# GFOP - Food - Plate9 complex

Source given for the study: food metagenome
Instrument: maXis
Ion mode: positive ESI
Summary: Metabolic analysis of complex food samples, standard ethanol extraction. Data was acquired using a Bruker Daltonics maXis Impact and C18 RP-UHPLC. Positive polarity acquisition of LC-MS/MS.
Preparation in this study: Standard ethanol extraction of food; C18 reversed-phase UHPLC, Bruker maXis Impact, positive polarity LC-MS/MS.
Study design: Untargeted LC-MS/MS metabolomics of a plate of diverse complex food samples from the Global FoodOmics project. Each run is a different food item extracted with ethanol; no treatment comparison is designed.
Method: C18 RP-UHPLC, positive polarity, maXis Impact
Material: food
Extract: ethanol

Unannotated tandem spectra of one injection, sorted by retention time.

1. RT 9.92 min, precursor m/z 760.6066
184.0736 100
185.0770 6
498.3790 9
499.3847 3
757.5196 6
758.0211 6
758.5690 14
760.6088 32

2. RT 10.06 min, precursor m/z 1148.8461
146.9824 8
184.0737 100
185.0777 6
575.5054 3
597.4843 10
598.4892 3
721.4797 17
722.4840 7
758.5706 49
759.5749 24
760.5751 5
780.5527 64
781.5567 31
782.5593 8

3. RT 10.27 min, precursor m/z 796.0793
146.9811 13
184.0739 100
185.0761 8
478.3323 2
502.3251 7
504.3466 4
575.5024 2
601.5222 5
623.5048 9
624.5036 2
747.4922 11
748.4951 5
780.5504 2
784.5849 12
785.5903 5

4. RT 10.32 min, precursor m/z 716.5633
137.1346 6
184.0748 19
236.2379 4
239.2376 5
252.2693 11
264.2683 58
265.2749 11
282.2797 11
306.2827 5
313.2704 5
337.2780 9
506.4926 10
507.4840 4
518.4901 22
519.4969 9
520.5137 6
536.5018 15
537.4991 4
575.5052 100
576.5076 48
577.5078 11
698.5318 6

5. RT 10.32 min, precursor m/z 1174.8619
146.9823 8
184.0737 100
185.0773 5
597.4886 4
623.5046 6
624.4996 4
721.4768 6
722.4776 3
747.4927 13
748.4951 5
758.5693 18
759.5728 8
760.5763 3
780.5516 25
781.5597 10
782.5695 4
784.5847 36
785.5919 16
786.5934 4
806.5673 48
807.5726 22
808.5705 5

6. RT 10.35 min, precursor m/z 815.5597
184.0739 100
185.0765 5
186.1219 3
363.9927 5
365.9857 4
389.2501 4
445.2702 4
502.3289 33
503.3286 11
504.3432 36
505.3493 13
506.3438 5
520.2325 5
522.2408 10
524.2501 4
558.2473 4
563.3792 4
601.5208 10
602.5237 4
737.5107 3
813.5451 3
815.5600 77

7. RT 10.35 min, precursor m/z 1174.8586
146.9837 10
184.0742 100
185.0760 5
597.4828 4
601.5178 4
623.4965 8
624.5030 2
721.4827 7
722.4868 3
747.4921 10
748.5004 4
758.5708 18
759.5776 8
780.5539 28
781.5527 12
784.5881 35
785.5900 14
786.5944 3
806.5671 47
807.5702 21
808.5702 5

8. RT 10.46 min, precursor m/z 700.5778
184.0742 9
236.2386 2
252.2686 9
253.2740 2
264.2687 100
265.2724 21
282.2794 15
283.2836 3
490.4979 3
502.4980 9
503.4997 3
504.5150 4
520.5099 21
521.5120 8
682.5615 10
683.5682 5

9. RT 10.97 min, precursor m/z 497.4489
144.0813 28
187.0355 5
242.2509 8
256.2579 3
270.2804 4
494.5322 100
495.3151 3
495.4481 4
495.5349 52

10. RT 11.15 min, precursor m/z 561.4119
109.1029 3
135.1178 4
257.1743 5
258.1789 3
279.1568 3
297.2045 9
319.1899 3
369.3012 5
391.2903 4
395.3177 4
423.3459 3
451.3827 10
473.3565 4
474.3610 4
487.3747 3
559.3817 4
559.5192 8
561.4130 100

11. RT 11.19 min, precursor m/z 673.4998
263.1599 3
273.1906 5
289.1791 3
293.2076 5
319.2247 4
321.2399 5
353.2714 2
355.2856 4
381.3037 3
383.3166 2
409.3342 2
417.2623 2
419.2748 3
447.3089 2
557.4210 2
575.5029 3
583.4268 2
585.4525 6
586.4507 2
587.4657 2
671.4862 30
673.5010 100

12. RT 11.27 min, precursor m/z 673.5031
265.1769 2
293.2113 2
319.2252 17
320.2289 3
321.2365 2
355.2879 9
356.2837 2
381.3066 2
409.3327 2
445.2939 5
446.3000 2
473.3243 2
547.4784 2
557.4193 2
563.4733 2
564.4756 2
575.5048 3
585.4467 9
586.4525 3
587.4548 3
671.4828 4
673.5027 100

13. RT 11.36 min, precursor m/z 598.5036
99.0821 7
137.1334 8
155.1425 19
263.2364 20
271.1935 11
299.2228 100
300.2227 15
321.2034 27
407.3136 62
408.3218 10
429.2983 14
435.3467 13
463.3833 12
491.4111 64
492.4120 20
513.3972 18
595.3832 9

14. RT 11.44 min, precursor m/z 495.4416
81.0716 21
492.5499 31
493.2277 32
495.4399 100

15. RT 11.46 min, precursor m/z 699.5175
291.1927 13
292.1985 2
293.2078 4
317.2071 6
319.2246 3
379.2834 2
381.2977 1
383.3194 2
407.3168 1
409.3329 4
410.3345 3
417.2637 4
419.2824 3
471.3123 1
589.4830 1
601.5190 2
602.5192 1
611.4620 6
612.4739 3
613.4836 2
697.5019 2
699.5174 100

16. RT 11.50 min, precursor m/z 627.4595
97.1024 2
183.1744 3
313.2715 8
325.2334 2
327.2560 10
328.2491 3
337.2685 3
349.2369 6
383.3173 2
405.2982 4
427.2823 3
517.4285 6
518.4306 4
519.4400 2
539.4124 5
540.4106 3
561.4474 8
563.4358 2
575.5047 4
624.0359 14
625.0364 2
627.4594 100

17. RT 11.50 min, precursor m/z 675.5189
184.0730 3
263.1618 7
265.1785 2
291.1933 6
293.2089 6
321.2417 4
355.2843 2
383.3169 6
405.2976 3
417.2603 2
419.2734 2
503.3740 3
519.4451 3
531.4011 2
585.4540 4
587.4586 3
673.5022 100
675.5184 90

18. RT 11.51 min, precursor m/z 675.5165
155.1431 2
263.1601 5
265.1789 3
291.1932 10
293.2080 4
321.2439 5
355.2853 3
383.3147 5
384.3171 3
405.2905 2
417.2585 3
419.2731 3
447.3159 2
503.3702 3
531.4080 3
559.4302 2
575.5038 2
585.4476 4
586.4509 2
587.4610 3
673.5024 77
675.5159 100

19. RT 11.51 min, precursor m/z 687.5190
259.1780 3
279.1910 3
281.1743 2
293.2088 2
319.2252 13
320.2230 4
355.2958 2
369.3044 8
383.3195 3
407.3166 2
445.2950 6
571.4337 2
575.4927 3
599.4664 6
600.4674 4
601.4885 2
602.4770 2
621.4721 8
622.4750 3
685.4429 5
685.5232 4
687.5194 100

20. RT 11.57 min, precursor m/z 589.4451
141.1290 8
155.1414 3
285.2083 12
297.2075 3
299.2180 5
307.1932 4
395.3216 4
409.3330 4
451.3768 4
479.4141 12
501.3945 10
587.4709 3
587.5580 8
589.4435 100

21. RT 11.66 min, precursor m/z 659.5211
81.0736 6
219.2103 7
319.2258 5
355.2852 8
356.2890 11
381.3048 19
382.3066 18
383.3122 13
384.3188 23
409.2643 6
439.2898 5
447.3040 6
510.3294 5
522.4628 5
550.4905 20
551.4893 7
589.4420 15
657.5325 6
659.5233 100

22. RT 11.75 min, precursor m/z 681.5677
97.1019 5
184.0728 5
311.2599 5
365.1376 4
381.3020 17
382.3043 7
383.3176 22
384.3188 7
409.3318 26
410.3379 8
423.3098 6
551.3279 5
575.5043 10
576.5076 6
590.4869 11
591.5023 5
608.3936 5
677.5332 8
678.4153 5
678.5335 100
679.4600 7
679.5413 29

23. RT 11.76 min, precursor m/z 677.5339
184.0740 5
265.1813 3
293.2082 12
294.2166 3
321.2410 5
355.2815 5
381.3024 5
383.3149 11
384.3183 3
409.3296 4
419.2722 3
421.2913 3
495.2574 3
551.3313 7
567.4970 3
587.4637 9
588.4664 4
589.4795 5
607.3924 4
663.4503 5
675.5189 96
677.5302 100

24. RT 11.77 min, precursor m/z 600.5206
99.0814 17
127.1114 25
135.1183 18
155.1425 12
299.2230 100
300.2255 10
321.2042 25
327.2576 18
355.2880 9
381.3022 16
409.3215 10
411.3484 10
437.3655 78
438.3690 16
459.3516 12
465.3969 94
466.3990 20
487.3777 37

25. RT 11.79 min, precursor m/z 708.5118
409.3300 2
439.2077 8
440.2165 3
495.2675 64
496.2712 18
497.2759 3
551.3282 95
552.3326 34
553.3344 6
607.3910 100
608.3953 39
609.3991 7
663.4538 81
664.4589 42
665.4632 9
705.5466 3
708.5145 3

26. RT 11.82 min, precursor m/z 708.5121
409.3312 3
439.2065 12
440.2078 3
495.2671 65
496.2719 23
497.2700 4
551.3297 85
552.3344 44
553.3384 6
607.3900 100
608.3948 43
609.4011 8
663.4547 75
664.4572 39
665.4644 9
705.5591 5
708.5127 3

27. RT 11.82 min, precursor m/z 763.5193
59.0633 5
101.0716 100
102.0738 4
184.0750 13
623.5063 17
624.5021 4

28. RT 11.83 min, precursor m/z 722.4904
439.2087 9
495.2640 72
496.2733 21
497.2633 6
551.3298 91
552.3309 41
553.3341 8
607.3049 6
607.3929 91
608.3940 40
609.3982 11
663.4543 65
664.4567 33
665.4515 5
685.4354 100
686.4385 38

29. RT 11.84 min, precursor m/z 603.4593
155.1437 6
299.2264 6
321.2017 6
431.3168 5
493.4295 11
494.4374 5
515.4178 4
603.4572 100

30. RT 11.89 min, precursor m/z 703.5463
291.1947 4
293.2114 4
319.2255 12
320.2334 3
321.2413 6
383.3182 5
409.3322 4
419.2751 3
445.2937 6
447.3128 3
613.4820 5
614.4799 2
615.4976 5
701.5343 100
703.5485 83

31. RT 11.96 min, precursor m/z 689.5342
293.2097 7
307.2275 5
321.2415 12
369.2979 7
383.3090 2
397.3311 4
419.2705 2
495.4409 3
601.4809 8
602.4893 2
603.4891 4
686.1182 5
686.4442 19
686.7104 4
686.8005 37
687.1346 45
687.4724 27
687.8094 12
689.5331 100

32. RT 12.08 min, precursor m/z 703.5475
263.1615 1
293.2092 6
294.2099 1
319.2251 2
321.2408 10
322.2425 3
383.3143 5
384.3189 1
411.3531 2
445.2910 2
447.3099 3
475.3411 6
476.3418 2
503.3724 2
547.4775 1
565.4863 1
587.4703 5
588.4726 2
613.4778 2
700.5224 1
701.5339 40
703.5490 100

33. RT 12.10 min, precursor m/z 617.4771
313.2348 11
413.9799 8
437.3630 6
477.9885 15
479.4125 12
540.0056 29
558.0197 14
615.4952 59
617.4783 100

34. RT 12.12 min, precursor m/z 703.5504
99.0822 1
293.2071 7
294.2093 2
321.2404 8
322.2404 3
383.3192 4
384.3183 1
405.2994 3
407.3161 1
411.3532 2
425.3312 2
447.3101 4
448.3088 2
475.3385 4
559.4355 1
587.4659 5
588.4776 2
589.4766 1
613.4886 1
700.5131 1
701.5307 10
703.5491 100

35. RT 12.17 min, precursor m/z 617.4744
264.2683 16
265.2773 4
282.2798 3
313.2399 7
335.2251 3
336.2366 2
353.2754 4
354.2771 5
369.2943 4
375.2519 3
393.9735 3
475.9876 3
477.9933 4
507.4420 11
508.4494 4
529.4214 5
530.4292 2
540.0043 11
558.0170 5
573.3610 3
615.4970 10
617.4756 100

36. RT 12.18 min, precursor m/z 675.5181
181.0827 9
184.0727 9
263.1685 3
419.2718 4
447.3051 5
495.4393 4
549.4893 6
571.4650 8
572.4777 6
673.5001 10
675.5163 100

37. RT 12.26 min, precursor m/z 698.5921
239.2410 14
281.2468 10
293.2094 56
299.2562 8
321.2398 98
383.3168 100
384.3207 19
397.2954 29
398.2999 9
409.3353 22
411.3462 67
412.3515 14
419.2773 31
425.3266 40
426.3264 11
447.3069 47
549.4869 21
565.4841 8
577.5182 12
593.5172 49
594.5179 19
615.4946 60

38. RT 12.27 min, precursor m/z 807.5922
86.0979 1
101.0724 1
124.0863 1
130.0963 1
146.9819 12
184.0737 3
265.2491 1
339.2872 2
341.3008 1
342.3069 1
523.3232 9
524.3176 2
525.3417 4
526.3502 2
601.5167 5
602.5290 2
623.5008 10
624.5036 3
747.4936 7
748.4961 3
749.4930 2
807.5945 100

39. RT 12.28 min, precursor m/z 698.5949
141.1274 8
239.2378 10
293.2094 28
321.2396 80
383.3167 100
384.3194 16
397.2956 11
409.3312 23
411.3463 36
412.3502 8
419.2754 13
425.3255 38
426.3260 11
437.3647 8
447.3058 41
549.4931 13
565.4833 7
577.5203 15
587.4620 9
593.5110 53
594.5175 20
615.4969 58

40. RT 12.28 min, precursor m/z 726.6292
279.2302 12
319.2253 76
320.2296 12
321.2383 100
322.2411 14
409.3310 98
410.3348 20
411.3457 40
425.3264 32
437.3615 20
447.3103 48
448.3148 15
449.3205 12
451.3441 21
473.3242 29
591.5015 23
603.5333 12
613.4814 25
619.5300 26
641.5096 47
642.5185 15
685.4304 11

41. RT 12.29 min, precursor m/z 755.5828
99.0797 2
184.0738 51
185.0776 2
317.2110 2
319.2245 11
320.2275 2
321.2412 4
435.3497 2
473.3223 8
474.3281 3
475.3419 3
529.3870 1
639.4896 4
640.4918 1
753.5679 4
755.5799 100

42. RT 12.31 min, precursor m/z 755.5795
184.0735 45
185.0792 2
279.2365 2
319.2241 16
320.2260 4
321.2366 2
435.3484 1
437.3640 4
451.3413 2
459.3471 2
473.3243 9
475.3427 2
476.3353 1
617.5143 2
639.4892 6
640.5027 2
641.5013 2
753.4800 1
753.5622 3
755.5792 100

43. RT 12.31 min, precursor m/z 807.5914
86.0946 4
101.0711 9
124.0845 5
146.9821 51
164.9921 4
184.0784 6
523.3336 8
525.3460 5
526.3448 4
601.5205 22
602.5293 11
623.5013 51
624.4995 23
625.4994 6
747.4952 47
748.4991 15
749.4991 8
807.5942 100

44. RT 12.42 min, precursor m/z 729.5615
319.2217 12
321.2407 8
323.2552 5
409.3303 12
411.3415 5
473.3261 4
475.3441 4
641.5067 7
643.5230 6
727.4568 5
727.5505 3
729.5671 100

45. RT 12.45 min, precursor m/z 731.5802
184.0743 5
265.2536 5
319.2262 9
321.2488 5
411.3496 6
449.3201 6
475.3419 4
729.5632 84
731.5799 100

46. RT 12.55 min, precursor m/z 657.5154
353.2672 49
407.3179 46
409.3376 50
547.4673 37
569.4562 100

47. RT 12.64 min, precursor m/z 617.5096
475.9997 15
477.9904 26
540.0090 56
558.0232 18
617.5121 100

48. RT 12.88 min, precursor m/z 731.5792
99.0784 3
293.2059 7
321.2390 14
322.2483 3
411.3450 4
447.3083 4
448.3100 3
475.3399 4
503.3743 3
587.4670 4
615.4885 3
729.5692 3
731.5780 100

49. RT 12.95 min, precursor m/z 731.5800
95.0872 1
293.2099 2
321.2404 14
322.2452 2
323.2570 2
411.3477 3
412.3524 2
425.3243 1
437.3630 1
439.3806 1
447.3096 4
448.3147 1
475.3413 4
477.3553 1
531.4034 1
615.5014 3
616.5000 1
617.5068 2
643.5283 4
644.5295 1
729.5633 8
731.5807 100

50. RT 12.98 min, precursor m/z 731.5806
95.0865 1
293.2078 2
321.2417 14
322.2454 2
323.2546 3
411.3453 5
412.3490 2
413.3597 1
433.3231 2
437.3636 2
439.3752 2
447.3069 4
455.3693 1
475.3399 4
477.3566 2
503.3745 1
615.4979 3
616.4967 1
617.5091 2
643.5247 2
729.5667 14
731.5799 100

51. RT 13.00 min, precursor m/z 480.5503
218.1189 4
229.2769 1
256.2640 2
478.5456 2
480.5508 100

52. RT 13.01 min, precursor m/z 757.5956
184.0734 43
185.0773 4
319.2237 9
320.2295 2
321.2411 8
323.2553 2
437.3668 4
438.3763 1
439.3763 1
440.3797 1
475.3418 4
476.3485 2
477.3576 3
495.5702 1
501.3504 2
529.3852 2
613.4762 1
641.5094 3
642.5167 2
755.4542 4
755.5817 3
757.5952 100

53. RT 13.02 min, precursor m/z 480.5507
200.2001 1
218.1173 5
219.1273 2
242.2858 1
256.2641 2
256.2982 2
478.5318 1
480.5503 100

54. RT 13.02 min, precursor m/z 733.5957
293.2079 3
321.2408 11
322.2439 2
323.2549 3
411.3488 4
412.3482 2
433.3279 2
439.3835 2
447.3092 2
474.3808 2
475.3409 4
477.3587 3
615.4995 3
617.5055 3
730.5667 3
731.5790 96
733.5942 100

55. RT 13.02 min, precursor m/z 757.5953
184.0737 48
185.0733 2
319.2237 8
321.2400 7
323.2527 2
437.3634 5
438.3707 1
439.3735 2
465.3959 1
473.3257 2
475.3402 3
477.3541 2
494.5654 2
501.3552 3
585.4410 1
613.4806 2
641.5093 3
642.5233 2
643.5291 2
755.4485 4
755.5797 5
757.5959 100

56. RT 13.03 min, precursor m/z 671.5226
369.2988 9
407.3196 8
429.2917 5
561.4888 12
562.4868 5
575.4919 6
605.5036 10
668.4074 8
668.6005 12
669.3642 6
669.4014 7
669.6022 7
669.9361 5
671.5223 100

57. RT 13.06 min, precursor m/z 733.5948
321.2399 16
322.2433 3
323.2542 5
411.3463 4
433.3276 2
447.3112 5
474.3810 2
475.3388 3
615.4958 3
617.5181 2
643.5279 3
730.5659 2
731.5795 100
733.5948 97

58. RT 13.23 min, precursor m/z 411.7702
86.0978 7
125.0003 13
154.9432 3
162.9451 3
163.0161 17
180.9576 4
181.0269 4
184.0729 9
198.9704 5
216.9797 6
319.1934 19
320.1990 4
321.2122 6
335.1894 3
337.2061 100
338.2093 21
339.2208 55
340.2229 10
343.1920 8
355.2146 15
357.2311 24
358.2375 5
